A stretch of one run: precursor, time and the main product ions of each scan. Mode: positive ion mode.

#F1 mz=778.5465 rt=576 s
mz  abundance (%)
146.9754  37
184.0659  100
185.0683  22
186.0691  12
265.2397  10
385.2573  12
387.2749  44
389.2816  10
392.2796  17
577.4984  20
591.5092  16
599.4795  23
719.4003  18
723.4711  22

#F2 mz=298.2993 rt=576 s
mz  abundance (%)
93.0702  3
97.0959  3
102.0857  5
111.1130  2
116.1014  5
143.0374  2
143.0831  3
214.2073  3
215.8829  2
220.1333  2
243.2426  2
280.2849  3
282.2665  3
298.2996  100

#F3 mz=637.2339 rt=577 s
mz  abundance (%)
147.0986  7
239.0219  7
295.0770  4
336.9853  40
337.9890  5
393.0417  48
394.0444  11
469.0646  7
525.1205  41
526.1217  10
581.1771  100
582.1797  40
583.1823  6
637.2321  35

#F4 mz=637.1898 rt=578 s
mz  abundance (%)
147.0892  10
239.0019  7
295.0547  3
336.9617  35
337.9646  5
393.0141  37
394.0157  6
469.0312  8
525.0843  37
526.0867  11
581.1369  100
582.1390  30
583.1418  6
637.1893  30

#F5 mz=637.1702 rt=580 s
mz  abundance (%)
147.0843  11
238.9943  7
295.0445  3
336.9512  48
337.9536  5
393.0013  48
394.0038  8
469.0154  9
525.0666  47
526.0695  12
581.1178  100
582.1201  31
583.1210  5
637.1674  25

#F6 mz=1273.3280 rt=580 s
mz  abundance (%)
525.0646  4
581.1165  34
582.1191  11
583.1232  2
637.1674  100
638.1707  38
639.1739  7

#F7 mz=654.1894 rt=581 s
mz  abundance (%)
147.0835  4
238.9923  5
336.9492  16
393.0005  21
394.0046  3
469.0132  5
525.0649  27
526.0679  11
581.1159  100
582.1184  36
583.1192  8
637.1664  72
638.1689  26
639.1744  6

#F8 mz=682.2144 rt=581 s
mz  abundance (%)
336.9499  29
337.9557  11
393.0002  28
394.0038  15
395.0027  8
525.0676  15
526.0673  28
581.1149  57
582.1192  100
583.1212  35
584.1199  8
637.1644  25
638.1699  58
639.1703  23

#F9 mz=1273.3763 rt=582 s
mz  abundance (%)
393.0150  3
525.0849  5
581.1379  36
582.1396  14
583.1423  2
637.1913  100
638.1941  37
639.1963  9

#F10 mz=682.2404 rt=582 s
mz  abundance (%)
336.9640  19
337.9669  10
393.0143  29
394.0198  22
469.0362  9
525.0876  16
526.0885  32
581.1388  65
582.1391  100
583.1432  32
637.1880  32
638.1934  67
639.1940  28
640.1949  9

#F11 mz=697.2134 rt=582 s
mz  abundance (%)
184.0389  3
336.9615  4
393.0131  5
469.0298  2
525.0867  10
526.0898  3
581.1365  32
582.1426  12
583.1419  2
637.1896  16
638.1919  5
639.1973  2
659.1694  100
660.1726  21

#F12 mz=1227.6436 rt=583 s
mz  abundance (%)
126.0423  14
186.0582  20
204.0666  70
205.0723  12
264.2430  46
265.2458  16
502.4484  14
520.4600  100
521.4628  34
522.4663  8
538.4710  7
844.5361  10
1006.5702  10
1007.5795  7

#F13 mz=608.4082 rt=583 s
mz  abundance (%)
104.0970  16
124.9883  3
154.9940  4
165.1479  4
171.0884  3
184.0558  100
185.0588  10
258.0847  3
425.3603  18
426.3615  6
438.3508  5
590.3967  6
591.4081  4
608.4055  25

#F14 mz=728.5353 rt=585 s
mz  abundance (%)
109.0975  11
135.1105  16
184.0679  40
247.2352  11
294.3026  13
337.2614  100
338.2651  27
339.2770  94
340.2806  27
390.2631  27
392.2812  16
393.2798  11
587.5209  13
588.5226  12

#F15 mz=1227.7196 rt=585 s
mz  abundance (%)
126.0514  13
186.0678  18
204.0790  80
264.2598  49
265.2621  12
282.2686  11
366.1245  8
502.4814  21
503.4831  9
520.4907  100
521.4939  38
682.5375  10
844.5890  8
1006.6349  9

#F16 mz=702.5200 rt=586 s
mz  abundance (%)
135.1126  11
155.0058  10
184.0671  70
266.2704  12
279.2577  12
313.2623  32
314.2682  11
339.2769  100
340.2820  19
364.2495  15
365.2521  9
561.5016  13
563.5213  18
659.2585  28

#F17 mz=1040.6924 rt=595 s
mz  abundance (%)
252.2715  14
264.2718  67
265.2780  14
266.2751  7
282.2838  8
506.5011  17
507.5091  10
518.5018  53
519.5060  20
536.5114  100
537.5146  40
698.5685  9
860.6201  7
1022.6812  8

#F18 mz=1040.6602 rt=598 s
mz  abundance (%)
252.2656  16
264.2646  60
265.2686  16
282.2735  12
506.4870  23
507.4916  8
518.4871  50
519.4896  21
520.4976  9
536.4974  100
537.5010  38
538.5026  10
698.5421  11
1022.6559  8

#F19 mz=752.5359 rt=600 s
mz  abundance (%)
109.0975  9
146.9767  10
184.0668  84
185.0704  10
269.2179  13
294.3035  17
307.2918  18
361.2626  100
362.2661  22
392.2824  22
466.3128  10
577.5030  15
611.5173  14
613.5355  17

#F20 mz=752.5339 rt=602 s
mz  abundance (%)
119.0830  9
133.0966  11
184.0662  99
185.0686  15
203.1698  22
269.2159  9
279.2594  10
307.2892  10
361.2617  100
362.2646  32
392.2793  24
577.5036  10
578.5089  10
613.5356  11

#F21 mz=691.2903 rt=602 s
mz  abundance (%)
113.0599  9
133.0662  9
184.0662  29
204.0787  12
281.9985  9
282.2690  15
294.9727  9
327.2842  11
363.1060  10
437.9171  9
474.9416  10
687.1499  9
689.2971  12
691.2909  100

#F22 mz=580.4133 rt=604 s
mz  abundance (%)
149.0166  10
164.0104  8
177.1263  9
184.0629  16
185.0734  8
373.3251  8
397.3570  14
407.7324  9
408.4113  13
409.4059  10
417.0572  11
436.0852  8
439.3997  100
440.4063  11

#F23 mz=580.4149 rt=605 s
mz  abundance (%)
125.1287  13
142.0192  10
155.0047  21
184.0677  11
193.0821  9
198.0412  11
216.0540  16
397.3502  16
398.3573  14
408.4048  13
439.3991  100
440.4080  26
441.4119  9
478.3087  10

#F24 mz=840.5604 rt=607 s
mz  abundance (%)
124.9980  6
146.9778  6
184.0712  100
185.0733  6
579.5283  7
654.4708  7
655.5528  6
656.5615  8
657.4952  27
658.5048  12
781.4901  22
782.4940  12
837.6031  7
840.5596  21

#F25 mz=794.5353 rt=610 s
mz  abundance (%)
124.9999  4
146.9816  7
184.0739  100
185.0767  12
186.0783  2
611.4681  66
612.4703  26
613.4777  8
735.4615  39
736.4647  17
737.4709  7
794.5362  24

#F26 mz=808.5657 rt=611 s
mz  abundance (%)
146.9780  100
184.0687  52
465.2249  5
541.3729  3
603.5208  22
604.5229  9
625.5030  55
626.5051  22
627.5099  5
724.4342  3
749.4926  40
750.4954  19
751.4960  5
808.5643  68

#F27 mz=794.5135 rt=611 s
mz  abundance (%)
124.9952  2
146.9781  11
184.0684  100
185.0712  7
611.4509  87
612.4547  33
613.4590  9
735.4419  48
736.4435  21
737.4487  6
794.5134  25

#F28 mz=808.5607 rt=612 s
mz  abundance (%)
146.9768  100
184.0675  57
465.2244  4
603.5166  27
604.5190  11
605.5206  3
625.4990  57
626.5011  24
627.5056  4
724.4324  2
749.4880  40
750.4902  20
751.4945  6
808.5598  60

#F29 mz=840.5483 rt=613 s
mz  abundance (%)
146.9751  8
184.0672  100
185.0716  6
655.4730  9
657.4856  58
657.5621  7
658.4930  31
659.4929  8
779.4564  11
781.4756  52
782.4786  20
783.4974  11
838.5273  9
840.5475  39

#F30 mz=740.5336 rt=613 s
mz  abundance (%)
146.9766  100
184.0667  97
279.2588  26
535.4940  10
537.5093  8
538.5106  10
557.4788  8
559.4923  12
599.4891  8
681.4635  71
682.4646  27
683.4720  34
684.4717  11
740.5332  38

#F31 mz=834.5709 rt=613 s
mz  abundance (%)
146.9757  35
184.0675  100
185.0685  4
341.2992  5
629.5297  9
651.5098  16
652.5165  6
653.4515  6
655.4761  5
773.4867  7
775.4991  12
776.5065  8
832.5592  9
834.5718  18

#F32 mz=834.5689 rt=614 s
mz  abundance (%)
146.9771  42
184.0662  100
185.0700  7
627.5067  6
629.5305  6
649.4950  8
651.5115  22
652.5208  9
653.4535  8
653.5144  8
773.4826  8
775.4969  13
776.4965  6
834.5734  22

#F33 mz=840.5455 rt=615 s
mz  abundance (%)
184.0670  100
655.4674  10
655.5417  10
656.4683  7
656.5414  7
657.4818  31
657.5551  6
658.4826  9
779.4561  15
781.4774  25
782.4837  9
783.4794  5
838.5381  14
840.5474  16

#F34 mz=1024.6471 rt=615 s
mz  abundance (%)
252.2584  8
264.2603  98
265.2620  19
282.2693  13
490.4795  5
502.4821  18
503.4892  11
520.4922  100
521.4943  36
522.4967  6
682.5403  11
844.5874  7
1006.6380  10
1007.6376  7

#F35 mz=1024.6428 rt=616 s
mz  abundance (%)
252.2592  10
264.2585  100
265.2624  18
282.2682  16
502.4813  17
503.4839  7
520.4908  83
521.4935  40
522.5007  7
682.5351  4
844.5839  5
845.5794  4
1006.6272  7
1007.6392  6

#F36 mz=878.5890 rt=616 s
mz  abundance (%)
184.0662  29
252.2594  27
264.2589  100
265.2609  21
282.2675  16
506.4742  24
507.4781  11
518.4766  60
519.4761  27
536.4814  58
537.4871  21
698.5324  13
699.5349  11
860.5776  15

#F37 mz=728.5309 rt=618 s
mz  abundance (%)
109.0950  14
163.1431  12
184.0659  40
294.3007  13
307.2876  12
337.2605  100
338.2655  18
339.2759  97
340.2790  29
390.2619  18
392.2759  27
587.5223  14
589.4570  14
589.5290  12

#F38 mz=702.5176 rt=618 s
mz  abundance (%)
109.0945  6
124.9948  6
135.1094  7
184.0660  100
185.0695  8
264.2586  11
313.2621  15
314.2628  6
339.2765  51
340.2792  20
364.2461  7
390.2592  6
563.5199  11
564.5214  7

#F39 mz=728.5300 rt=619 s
mz  abundance (%)
155.0012  8
184.0648  29
307.2885  13
308.2815  7
337.2596  100
338.2631  24
339.2747  63
340.2796  13
365.2954  10
390.2648  11
392.2775  13
393.2779  8
587.5154  16
588.5255  7

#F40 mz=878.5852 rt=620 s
mz  abundance (%)
184.0653  18
252.2564  19
264.2577  100
265.2601  20
272.2475  10
282.2686  22
506.4709  9
518.4730  49
519.4760  15
520.4806  11
536.4819  53
537.4865  20
698.5306  10
699.5265  12

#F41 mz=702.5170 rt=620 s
mz  abundance (%)
95.0808  5
149.1263  12
184.0657  100
185.0678  6
279.2552  7
308.2818  5
311.2462  7
313.2599  18
339.2753  56
340.2791  21
364.2453  19
390.2624  6
563.5159  18
564.5186  10

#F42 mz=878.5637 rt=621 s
mz  abundance (%)
184.0614  18
252.2516  23
264.2515  100
265.2543  20
272.2422  13
282.2595  20
506.4608  21
518.4596  50
519.4594  15
520.4697  11
536.4697  50
537.4719  19
698.5138  12
699.5181  13

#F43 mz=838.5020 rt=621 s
mz  abundance (%)
146.9712  13
184.0610  100
185.0661  16
653.4309  12
655.4471  11
655.5253  10
656.4516  10
691.3535  8
748.4070  9
749.4141  10
750.4165  9
776.4891  9
779.4325  14
838.4984  20

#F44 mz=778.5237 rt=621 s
mz  abundance (%)
124.9892  5
133.0928  5
146.9723  14
161.1242  4
184.0602  100
185.0649  21
186.0660  5
387.2643  29
388.2683  9
392.2669  7
591.4979  6
592.5024  7
599.4630  6
723.4490  7

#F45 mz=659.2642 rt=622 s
mz  abundance (%)
124.9902  2
131.0761  2
138.0413  2
227.1216  2
264.2407  3
392.2457  2
450.7474  2
520.4633  2
579.4188  2
582.2227  2
611.2466  2
640.2896  3
653.2196  2
659.2656  100

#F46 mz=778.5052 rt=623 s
mz  abundance (%)
124.9911  5
146.9677  15
184.0562  100
185.0595  12
186.0606  7
294.2863  5
387.2546  23
388.2580  8
577.4659  6
591.4825  7
599.4468  7
639.4418  7
639.5061  6
723.4261  6

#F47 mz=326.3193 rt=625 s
mz  abundance (%)
116.0964  6
121.0073  6
196.1671  7
200.1911  8
212.8646  9
245.8659  5
246.8695  6
256.2456  60
257.2491  15
265.1255  6
266.2498  5
285.2606  7
290.1117  5
326.3185  100

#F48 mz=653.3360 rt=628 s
mz  abundance (%)
159.0805  10
184.0724  12
215.1413  10
225.0705  6
255.0777  7
305.1025  6
311.1501  6
353.1888  11
367.2039  10
447.1720  8
597.2756  14
598.2731  7
637.3522  6
653.3361  100

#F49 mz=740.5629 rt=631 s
mz  abundance (%)
125.0022  6
146.9828  17
184.0744  100
217.1609  5
279.2718  4
361.2788  4
375.2542  5
537.5279  8
603.5363  8
681.4874  11
682.4987  6
683.5041  13
684.5043  6
740.5616  6

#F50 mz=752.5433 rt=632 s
mz  abundance (%)
93.0664  8
121.0997  8
184.0690  100
185.0714  10
203.1749  11
269.2157  9
294.3096  12
361.2667  73
362.2676  21
363.2809  8
389.3005  9
392.2832  19
393.2886  9
611.5282  9

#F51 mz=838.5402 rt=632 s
mz  abundance (%)
146.9792  11
184.0685  100
185.0742  6
186.0746  5
651.5195  6
652.5179  5
655.4755  24
655.5466  10
656.4780  10
779.4673  21
780.4714  12
834.5789  5
835.5847  6
838.5400  14

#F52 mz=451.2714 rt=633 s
mz  abundance (%)
111.1084  10
114.0867  26
119.0854  11
138.0251  11
183.1363  28
200.0287  10
236.2259  10
238.0687  18
251.0272  10
264.2610  15
282.2795  9
334.3805  12
411.3497  10
451.2716  100

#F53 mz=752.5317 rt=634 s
mz  abundance (%)
147.1097  12
184.0660  100
185.0699  15
186.0691  11
203.1732  14
294.3015  7
307.2913  15
361.2599  78
362.2623  19
363.2723  11
389.2866  7
392.2789  20
611.5181  9
613.5323  11

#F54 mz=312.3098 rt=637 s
mz  abundance (%)
102.0830  8
114.0853  5
116.1001  9
116.9658  5
128.0940  5
130.1169  7
146.9846  5
148.0783  5
148.9116  5
151.1221  5
169.1096  5
246.0055  5
271.1542  10
312.3090  100

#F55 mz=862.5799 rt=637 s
mz  abundance (%)
184.0630  39
252.2567  9
264.2542  100
265.2561  26
282.2607  14
502.4707  18
520.4814  38
521.4841  23
601.4761  10
603.5056  14
605.5184  34
606.5243  14
682.5238  18
844.5653  10

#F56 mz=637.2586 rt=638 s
mz  abundance (%)
126.0450  3
147.1042  5
184.0586  14
227.0348  5
239.0280  5
282.2531  3
393.0563  3
449.1157  24
450.1231  7
453.3919  4
581.2040  14
582.2067  5
583.2067  3
637.2594  100

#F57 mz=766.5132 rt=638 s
mz  abundance (%)
146.9698  29
184.0595  100
186.0639  10
279.2478  11
359.2305  11
360.2386  10
389.2771  19
561.4722  11
577.4752  12
627.4843  12
629.5076  12
707.4462  26
708.4569  14
766.5165  13

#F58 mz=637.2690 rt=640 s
mz  abundance (%)
138.0453  4
147.1071  5
184.0605  9
239.0344  5
253.1793  5
271.1880  7
369.1589  6
449.1224  26
450.1263  6
453.4068  7
454.4092  4
581.2119  14
582.2086  7
637.2687  100

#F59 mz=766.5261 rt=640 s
mz  abundance (%)
135.1070  11
146.9720  31
149.1217  10
184.0628  100
185.0640  22
186.0644  10
279.2523  10
341.2887  12
359.2386  11
375.2288  17
389.2812  10
707.4609  43
709.4636  10
766.5247  27

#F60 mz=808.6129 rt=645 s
mz  abundance (%)
146.9865  29
184.0797  100
185.0824  2
603.5542  7
604.5601  2
625.5392  18
626.5430  8
627.5507  2
749.5367  17
750.5362  8
751.5491  3
808.6127  22

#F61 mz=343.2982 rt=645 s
mz  abundance (%)
91.0589  3
98.9871  2
104.1117  2
107.0929  3
125.0034  23
168.1824  2
184.0790  100
185.0815  10
186.9977  2
195.2001  2
264.2773  56
265.2815  16
266.2821  2
283.0911  2

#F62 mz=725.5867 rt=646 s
mz  abundance (%)
146.9866  26
184.0802  31
185.0823  7
186.0843  4
337.2868  11
339.3024  5
502.5180  3
542.5121  100
543.5145  33
544.5194  10
666.5095  83
667.5128  29
668.5151  8
725.5870  40

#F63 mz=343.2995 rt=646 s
mz  abundance (%)
98.9845  3
125.0041  14
126.0084  2
152.9991  2
165.2030  2
166.0674  5
184.0795  100
184.1179  4
185.0823  7
256.2748  5
264.2784  54
265.2814  16
265.3218  3
266.2869  3

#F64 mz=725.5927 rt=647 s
mz  abundance (%)
146.9881  36
184.0824  38
185.0851  9
337.2896  8
339.3039  5
502.5248  5
520.5316  5
542.5174  100
543.5205  40
544.5228  5
666.5159  81
667.5186  30
668.5217  8
725.5923  39

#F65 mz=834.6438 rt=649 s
mz  abundance (%)
146.9891  84
184.0823  100
491.2729  10
629.5837  21
651.5674  51
652.5695  17
653.5782  10
654.5883  10
774.6121  9
775.5672  36
776.5676  19
777.5650  11
832.6228  14
834.6436  34

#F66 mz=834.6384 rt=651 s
mz  abundance (%)
146.9880  54
184.0821  100
185.0857  10
629.5816  21
630.5786  13
649.5455  8
651.5655  44
652.5677  20
773.5466  8
775.5623  39
776.5615  18
777.5668  12
832.6237  8
834.6402  62

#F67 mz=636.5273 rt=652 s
mz  abundance (%)
104.1101  27
125.0034  4
166.0706  6
184.0822  100
185.0847  15
195.1498  5
197.2158  4
235.1134  4
297.1522  4
356.2032  4
453.4528  10
618.5130  12
620.5223  6
636.5267  27

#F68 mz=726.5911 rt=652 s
mz  abundance (%)
146.9880  28
184.0804  39
185.0838  8
337.2870  31
339.3029  21
392.3103  8
542.5138  100
543.5184  41
544.5178  8
587.5649  6
666.5121  71
667.5143  36
668.5162  8
726.5890  21

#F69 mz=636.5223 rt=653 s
mz  abundance (%)
46.9520  5
104.1099  19
125.0018  14
129.1139  5
183.8346  5
184.0808  100
185.0843  15
258.1151  8
339.3458  5
453.4515  7
464.3287  5
559.4487  5
618.5162  5
636.5250  37

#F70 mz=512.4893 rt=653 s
mz  abundance (%)
85.0298  13
144.1137  14
168.0751  16
184.0798  33
186.0893  12
197.0594  13
243.2523  13
282.3241  11
362.7628  13
371.7703  15
436.2304  12
453.4159  34
510.4716  13
512.4878  100

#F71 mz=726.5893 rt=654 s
mz  abundance (%)
146.9860  25
184.0798  32
337.2872  41
338.2902  10
339.3016  34
340.3089  7
392.3060  8
542.5115  100
543.5159  47
544.5187  10
666.5091  71
667.5149  27
668.5197  10
726.5845  20

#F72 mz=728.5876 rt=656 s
mz  abundance (%)
146.9854  28
184.0799  70
307.3113  20
337.2860  100
338.2895  24
339.3017  74
340.3062  17
392.3070  20
542.5109  63
543.5159  58
666.5066  41
667.5132  36
725.5864  32
726.5856  19

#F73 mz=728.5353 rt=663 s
mz  abundance (%)
124.9949  6
146.9738  4
184.0669  100
185.0692  6
337.2633  22
338.2676  4
339.2769  18
340.2815  4
392.2775  4
542.4699  6
543.4763  4
589.5339  7
666.4574  6
725.5359  5

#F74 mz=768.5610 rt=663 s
mz  abundance (%)
146.9757  42
184.0667  100
279.2572  9
341.2926  11
361.2628  18
563.5226  13
627.5139  9
629.5273  13
707.4784  27
708.4762  11
709.4924  30
710.4923  14
766.5497  16
768.5630  27

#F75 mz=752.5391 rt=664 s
mz  abundance (%)
121.0966  6
184.0676  100
185.0734  10
186.0757  5
203.1736  6
294.3063  6
307.2903  5
361.2629  37
362.2680  12
363.2775  23
364.2819  9
392.2803  14
611.5216  5
613.5425  5

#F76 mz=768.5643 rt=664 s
mz  abundance (%)
146.9772  36
184.0674  100
361.2615  7
563.5214  11
564.5281  5
585.5037  8
627.5198  5
629.5331  10
630.5339  6
707.4797  15
709.4939  24
710.4976  20
766.5529  11
768.5660  19

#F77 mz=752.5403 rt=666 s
mz  abundance (%)
135.1144  6
184.0681  100
185.0713  19
186.0721  6
203.1746  7
294.3061  10
307.2920  8
361.2649  42
362.2651  16
363.2812  29
364.2827  11
392.2827  14
611.5262  6
613.5414  9

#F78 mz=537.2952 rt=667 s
mz  abundance (%)
116.0305  5
144.0936  6
187.0198  7
199.0220  5
250.2448  7
261.1565  5
264.2597  9
282.2654  5
318.1679  5
382.7415  5
383.3406  5
390.7475  5
525.1857  4
537.2951  100

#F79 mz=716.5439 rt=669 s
mz  abundance (%)
124.9960  3
184.0672  100
252.2593  12
253.2636  3
264.2598  51
265.2623  12
282.2710  8
339.2781  4
506.4787  5
518.4755  13
519.4800  6
536.4865  7
537.4895  2
698.5354  3

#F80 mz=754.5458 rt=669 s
mz  abundance (%)
133.0957  7
146.9750  8
184.0669  100
185.0696  6
294.3086  9
307.2904  9
361.2620  25
362.2661  10
363.2772  47
364.2769  12
365.2924  6
392.2780  14
613.5360  10
617.4968  7

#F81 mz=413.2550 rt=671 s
mz  abundance (%)
95.0857  11
109.0969  11
131.0841  11
184.0670  18
184.0871  11
189.0085  30
191.9942  11
267.0490  11
301.1332  65
302.1342  16
319.1917  14
357.2318  15
411.4676  20
413.2533  100

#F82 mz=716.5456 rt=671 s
mz  abundance (%)
184.0677  100
185.0704  4
252.2608  14
264.2607  58
265.2636  14
282.2697  7
339.2796  6
506.4781  5
518.4788  16
519.4833  6
520.4909  4
536.4860  8
537.4911  4
698.5379  3

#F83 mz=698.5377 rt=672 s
mz  abundance (%)
124.9958  12
125.0580  5
173.8986  5
184.0671  100
185.0690  5
252.2572  6
264.2592  13
282.2742  8
308.2828  6
311.2498  6
313.2646  15
339.2781  30
390.2673  6
537.4983  5

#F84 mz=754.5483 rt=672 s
mz  abundance (%)
124.9958  3
163.1436  3
184.0677  100
185.0711  6
294.3068  4
307.2921  7
308.2944  4
361.2649  15
362.2664  5
363.2789  24
364.2820  9
389.2918  3
392.2791  8
393.2845  3

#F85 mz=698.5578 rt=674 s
mz  abundance (%)
184.0725  100
185.0814  12
189.0930  7
252.2626  10
264.2666  13
266.2891  8
311.2605  15
313.2739  21
337.2858  8
339.2910  39
339.3320  7
352.0008  7
352.2395  7
364.2634  11

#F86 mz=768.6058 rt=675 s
mz  abundance (%)
146.9841  35
184.0769  100
185.0794  7
337.2795  7
563.5525  27
564.5551  10
585.5327  12
629.5611  7
707.5129  6
708.5189  6
709.5298  52
710.5329  23
711.5353  6
768.6062  45

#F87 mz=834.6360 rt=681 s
mz  abundance (%)
146.9878  28
184.0805  100
185.0848  7
575.5322  4
629.5748  12
630.5840  7
650.5457  4
651.5611  29
652.5625  14
774.6081  5
775.5601  20
776.5604  11
777.5618  4
834.6372  26

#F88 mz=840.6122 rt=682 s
mz  abundance (%)
125.0025  5
146.9884  4
149.1382  3
184.0811  100
185.0853  10
186.0850  4
341.3217  3
361.2872  4
403.3242  4
655.5949  19
656.5961  12
657.6038  5
838.6697  6
840.6058  4

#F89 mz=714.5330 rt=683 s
mz  abundance (%)
125.0023  3
184.0797  100
185.0834  3
252.2800  2
264.2779  10
339.3029  6
378.2958  2
518.5090  2
573.5085  18
574.5084  9

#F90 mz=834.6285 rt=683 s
mz  abundance (%)
125.0067  4
146.9852  34
184.0794  100
185.0829  6
491.2672  5
575.5234  4
629.5723  10
649.5433  5
651.5566  22
652.5582  11
653.5660  5
775.5523  15
776.5521  14
834.6276  20

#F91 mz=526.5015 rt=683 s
mz  abundance (%)
122.9784  8
136.0643  9
144.1078  8
184.0796  21
243.0990  9
259.0703  8
322.9651  10
381.2512  8
397.3987  8
467.4256  21
468.4355  9
524.3578  11
524.4673  8
526.5006  100

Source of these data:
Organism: Homo sapiens
Instrument: maXis
Sample: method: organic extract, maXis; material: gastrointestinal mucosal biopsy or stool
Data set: Human dataset
